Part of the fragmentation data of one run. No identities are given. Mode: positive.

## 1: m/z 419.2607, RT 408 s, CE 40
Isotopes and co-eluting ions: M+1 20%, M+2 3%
mz	Rel. Int.
418.996	1
419.261	100
419.465	1

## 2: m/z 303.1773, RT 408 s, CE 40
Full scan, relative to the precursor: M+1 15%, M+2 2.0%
mz	Rel. Int.
91.055	1
303.177	100

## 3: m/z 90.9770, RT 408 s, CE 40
mz	Rel. Int.
60.361	9
65.039	100
80.142	12

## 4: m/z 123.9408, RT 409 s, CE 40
mz	Rel. Int.
55.054	49
79.054	45
81.070	100

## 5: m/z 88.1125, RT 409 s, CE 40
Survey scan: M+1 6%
mz	Rel. Int.
53.003	1
55.055	1
70.066	2
72.045	4
88.112	100

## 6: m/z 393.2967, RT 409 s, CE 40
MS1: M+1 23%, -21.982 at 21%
mz	Rel. Int.
134.097	6
140.948	1
150.026	1
212.048	3
281.173	2
303.004	2
303.088	3
322.248	1
393.301	100

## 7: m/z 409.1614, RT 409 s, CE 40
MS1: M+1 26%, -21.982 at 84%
mz	Rel. Int.
86.096	1
112.895	1
114.892	1
409.162	100

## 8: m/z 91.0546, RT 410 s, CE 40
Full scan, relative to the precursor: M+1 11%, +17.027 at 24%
mz	Rel. Int.
58.768	2
63.361	2
65.039	16
70.897	2
91.055	100

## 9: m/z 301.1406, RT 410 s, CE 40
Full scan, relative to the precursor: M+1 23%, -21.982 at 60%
mz	Rel. Int.
57.070	3
70.065	4
71.086	2
88.075	5
96.921	5
98.918	5
106.086	3
213.137	3
213.179	5
242.095	2
244.011	2
284.291	4
301.142	100

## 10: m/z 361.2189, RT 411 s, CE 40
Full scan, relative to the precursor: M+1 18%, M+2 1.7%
mz	Rel. Int.
361.219	100
361.385	1
361.429	1

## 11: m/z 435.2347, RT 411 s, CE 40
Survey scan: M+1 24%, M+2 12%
mz	Rel. Int.
75.933	1
86.097	3
112.896	1
114.090	1
125.001	2
184.075	1
209.132	1
210.144	1
285.830	1
323.222	1
337.234	2
398.780	1
435.233	100

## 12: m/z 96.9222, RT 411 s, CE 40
mz	Rel. Int.
55.018	19
55.055	58
68.058	15
69.070	46
79.055	48
96.922	100

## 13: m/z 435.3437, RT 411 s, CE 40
mz	Rel. Int.
65.960	1
86.096	1
112.894	2
114.892	2
125.000	3
303.045	2
323.217	1
337.232	4
435.345	100

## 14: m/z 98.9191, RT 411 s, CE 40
mz	Rel. Int.
58.030	24
58.065	41
98.919	100

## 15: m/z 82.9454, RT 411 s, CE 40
mz	Rel. Int.
53.003	5
53.039	3
55.055	100
56.050	3
56.058	3
82.945	24

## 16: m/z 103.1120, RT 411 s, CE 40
mz	Rel. Int.
58.066	4
60.045	4
60.081	100
61.085	95
75.100	4

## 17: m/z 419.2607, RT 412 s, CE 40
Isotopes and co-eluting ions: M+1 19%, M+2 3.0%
mz	Rel. Int.
418.993	1
419.261	100
419.465	1

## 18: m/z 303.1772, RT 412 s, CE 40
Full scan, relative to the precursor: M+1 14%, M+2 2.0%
mz	Rel. Int.
58.066	1
91.055	2
212.236	1
303.177	100

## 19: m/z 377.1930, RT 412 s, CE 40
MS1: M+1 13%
mz	Rel. Int.
102.128	2
136.977	1
310.689	1
359.284	1
377.192	100

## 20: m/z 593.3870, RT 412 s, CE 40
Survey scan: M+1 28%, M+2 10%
mz	Rel. Int.
55.055	2
65.928	4
65.935	4
69.070	3
112.896	6
114.893	3
139.915	3
282.278	4
312.329	8
535.346	5
593.386	100

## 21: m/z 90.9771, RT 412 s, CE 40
mz	Rel. Int.
53.278	9
65.039	100

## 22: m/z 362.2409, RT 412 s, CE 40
mz	Rel. Int.
300.290	100

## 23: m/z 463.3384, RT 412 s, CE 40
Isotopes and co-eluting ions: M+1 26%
mz	Rel. Int.
88.113	10
112.896	12
114.893	5
351.214	4
463.336	100

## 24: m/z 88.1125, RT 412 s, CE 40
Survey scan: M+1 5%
mz	Rel. Int.
55.055	1
60.045	1
70.066	2
72.045	4
88.112	100

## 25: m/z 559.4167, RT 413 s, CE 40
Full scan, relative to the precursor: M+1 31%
mz	Rel. Int.
96.057	9
96.921	2
104.107	6
148.062	3
163.073	13
177.088	100
178.092	7
179.104	69
179.138	4
180.106	5
184.795	3
191.103	5
193.119	84
194.122	7
195.135	4
209.151	8
212.938	3
212.980	4
251.159	3
303.063	8
309.203	61
310.204	6
325.235	10
346.096	3
367.242	6
400.294	2
441.317	54
442.319	6

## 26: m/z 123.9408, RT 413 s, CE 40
mz	Rel. Int.
55.055	64
81.070	100

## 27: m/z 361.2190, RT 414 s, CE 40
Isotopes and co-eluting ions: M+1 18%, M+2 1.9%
mz	Rel. Int.
361.219	100
361.386	1
361.429	1

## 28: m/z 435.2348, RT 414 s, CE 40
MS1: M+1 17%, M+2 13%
mz	Rel. Int.
72.047	1
86.096	1
112.896	1
114.893	1
124.999	1
184.912	1
209.134	2
210.137	1
214.947	1
303.042	1
322.259	1
337.236	1
435.231	100

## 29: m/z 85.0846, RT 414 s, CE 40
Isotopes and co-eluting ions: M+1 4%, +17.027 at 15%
mz	Rel. Int.
58.065	87
67.056	53
69.070	100

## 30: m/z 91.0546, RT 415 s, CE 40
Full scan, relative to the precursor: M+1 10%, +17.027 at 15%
mz	Rel. Int.
64.920	1
65.039	18
91.055	100

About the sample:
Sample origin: Homo sapiens
MS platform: Thermo Q Exactive HF-X Orbitrap
Study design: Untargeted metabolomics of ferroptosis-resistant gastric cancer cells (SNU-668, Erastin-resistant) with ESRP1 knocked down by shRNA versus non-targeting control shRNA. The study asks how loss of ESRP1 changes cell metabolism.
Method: positive ion mode
Material: gastric cancer cells
Strain: SNU-668 Erastin-resistant
Genotype: ESRP1 knockdown (shRNA)
Sample: sample source: siESRP1_3
Data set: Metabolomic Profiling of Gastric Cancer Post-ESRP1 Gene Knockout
